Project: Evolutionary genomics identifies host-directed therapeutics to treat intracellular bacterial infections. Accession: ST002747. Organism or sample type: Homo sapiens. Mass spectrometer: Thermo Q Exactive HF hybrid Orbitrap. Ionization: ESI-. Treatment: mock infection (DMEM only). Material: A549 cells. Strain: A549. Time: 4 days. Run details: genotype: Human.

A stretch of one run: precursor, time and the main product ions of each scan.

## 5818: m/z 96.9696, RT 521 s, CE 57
{78.959, 999},{96.970, 125}

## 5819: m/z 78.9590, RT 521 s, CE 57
{62.995, 6},{78.959, 999}

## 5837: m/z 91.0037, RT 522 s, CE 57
{63.397, 999}

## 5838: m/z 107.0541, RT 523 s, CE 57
{54.515, 63},{73.015, 753},{75.031, 999},{75.812, 65},{85.126, 68},
{105.353, 65},{107.054, 587}

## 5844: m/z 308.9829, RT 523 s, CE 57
{94.995, 368},{123.096, 77},{138.985, 999},{207.973, 84}

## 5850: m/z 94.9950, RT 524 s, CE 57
{84.608, 104},{94.995, 999}

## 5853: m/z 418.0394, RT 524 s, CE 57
{110.025, 999},{128.036, 143},{240.051, 425},{246.751, 119},{251.734, 136},
{260.879, 128},{302.050, 471}

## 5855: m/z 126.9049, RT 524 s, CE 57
{116.101, 8},{116.113, 8},{126.905, 999}

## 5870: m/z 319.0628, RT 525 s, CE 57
{69.032, 62},{78.959, 623},{96.970, 999},{110.025, 116},{146.046, 86},
{168.991, 408}

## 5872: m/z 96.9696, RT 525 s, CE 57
{78.959, 999},{96.970, 120}

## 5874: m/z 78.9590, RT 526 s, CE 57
{78.959, 999}

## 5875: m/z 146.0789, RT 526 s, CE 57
{102.056, 999},{128.035, 423}

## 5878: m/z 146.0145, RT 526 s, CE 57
{102.056, 999},{128.035, 415}

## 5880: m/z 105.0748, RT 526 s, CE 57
{68.249, 87},{105.075, 999}

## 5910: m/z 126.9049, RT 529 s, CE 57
{98.795, 10},{126.905, 999}

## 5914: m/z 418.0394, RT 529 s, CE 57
{57.991, 155},{110.025, 999},{240.050, 472},{302.051, 647}

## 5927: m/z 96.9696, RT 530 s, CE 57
{78.959, 999},{96.970, 115}

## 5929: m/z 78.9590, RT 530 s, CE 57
{62.964, 6},{78.959, 999}

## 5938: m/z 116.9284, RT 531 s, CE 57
{99.926, 513},{104.027, 26},{116.928, 999}

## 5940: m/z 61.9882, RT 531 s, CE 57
{61.988, 999}

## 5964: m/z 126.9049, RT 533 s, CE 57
{116.919, 8},{126.905, 999}

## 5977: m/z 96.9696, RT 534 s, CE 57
{78.959, 999},{96.970, 125}

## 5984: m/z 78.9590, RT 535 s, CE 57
{62.964, 9},{78.959, 999}

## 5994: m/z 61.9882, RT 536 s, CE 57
{61.988, 999}

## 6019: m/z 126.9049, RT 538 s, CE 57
{117.306, 11},{126.905, 999}

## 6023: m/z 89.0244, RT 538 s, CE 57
{52.128, 56},{89.024, 999}

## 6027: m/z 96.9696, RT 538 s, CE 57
{78.959, 999},{96.970, 119}

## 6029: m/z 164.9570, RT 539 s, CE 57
{60.053, 31},{75.009, 200},{77.889, 35},{78.959, 843},{96.970, 999},
{143.171, 41}

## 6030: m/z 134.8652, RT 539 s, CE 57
{75.009, 75},{80.281, 21},{82.397, 28},{91.603, 25},{109.604, 26},
{134.865, 999}

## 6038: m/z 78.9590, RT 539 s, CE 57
{62.964, 6},{78.959, 999}

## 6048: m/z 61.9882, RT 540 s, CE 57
{61.988, 999}

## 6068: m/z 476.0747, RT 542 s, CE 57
{78.959, 999},{96.970, 251},{143.046, 43},{168.991, 459},{306.076, 232}

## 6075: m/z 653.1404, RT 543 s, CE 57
{78.959, 999},{96.970, 144},{107.036, 34},{134.047, 110},{306.077, 121},
{346.056, 641}

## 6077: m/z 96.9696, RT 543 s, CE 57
{78.959, 999},{96.970, 121}

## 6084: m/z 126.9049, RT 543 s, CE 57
{60.039, 9},{126.905, 999}

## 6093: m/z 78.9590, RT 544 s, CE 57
{78.959, 999}

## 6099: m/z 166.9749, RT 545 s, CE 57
{78.959, 999}

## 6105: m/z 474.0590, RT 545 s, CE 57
{78.959, 999},{166.975, 447}

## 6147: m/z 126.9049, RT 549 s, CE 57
{111.146, 13},{126.905, 999}

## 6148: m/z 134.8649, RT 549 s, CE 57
{71.485, 18},{118.442, 21},{134.865, 999}

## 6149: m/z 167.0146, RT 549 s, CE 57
{78.959, 999}

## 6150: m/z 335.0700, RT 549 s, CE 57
{78.959, 999},{148.964, 30},{166.975, 249}

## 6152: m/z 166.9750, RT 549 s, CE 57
{78.959, 999}

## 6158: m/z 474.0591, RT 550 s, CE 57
{78.959, 999},{166.975, 274},{222.141, 33}

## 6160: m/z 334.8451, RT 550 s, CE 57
{78.959, 999},{148.964, 34},{166.975, 253}

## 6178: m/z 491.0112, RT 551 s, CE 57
{78.959, 999},{96.970, 54},{166.975, 252},{323.028, 163}

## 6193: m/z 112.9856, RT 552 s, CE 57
{68.996, 999}

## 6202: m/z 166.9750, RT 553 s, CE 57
{78.959, 999}

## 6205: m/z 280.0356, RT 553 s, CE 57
{78.959, 948},{96.970, 999}

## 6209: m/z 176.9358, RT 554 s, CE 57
{78.959, 999},{158.925, 154},{176.936, 145}

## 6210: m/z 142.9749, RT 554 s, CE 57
{51.676, 894},{57.414, 886},{74.691, 999}

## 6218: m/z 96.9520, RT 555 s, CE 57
{78.959, 999}

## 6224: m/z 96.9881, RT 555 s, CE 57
{78.959, 999}

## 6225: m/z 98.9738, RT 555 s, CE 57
{78.959, 366},{80.963, 999},{98.974, 174}

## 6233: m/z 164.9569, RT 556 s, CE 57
{78.959, 840},{96.970, 999},{104.917, 31}

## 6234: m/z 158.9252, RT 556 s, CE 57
{78.959, 999},{158.925, 699}

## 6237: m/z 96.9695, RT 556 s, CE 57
{78.959, 999},{96.970, 121}

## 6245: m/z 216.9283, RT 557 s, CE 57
{78.959, 999},{96.970, 860},{198.918, 110}

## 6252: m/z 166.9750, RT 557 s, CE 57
{78.959, 999}

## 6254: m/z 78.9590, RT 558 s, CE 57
{62.964, 7},{78.959, 999}
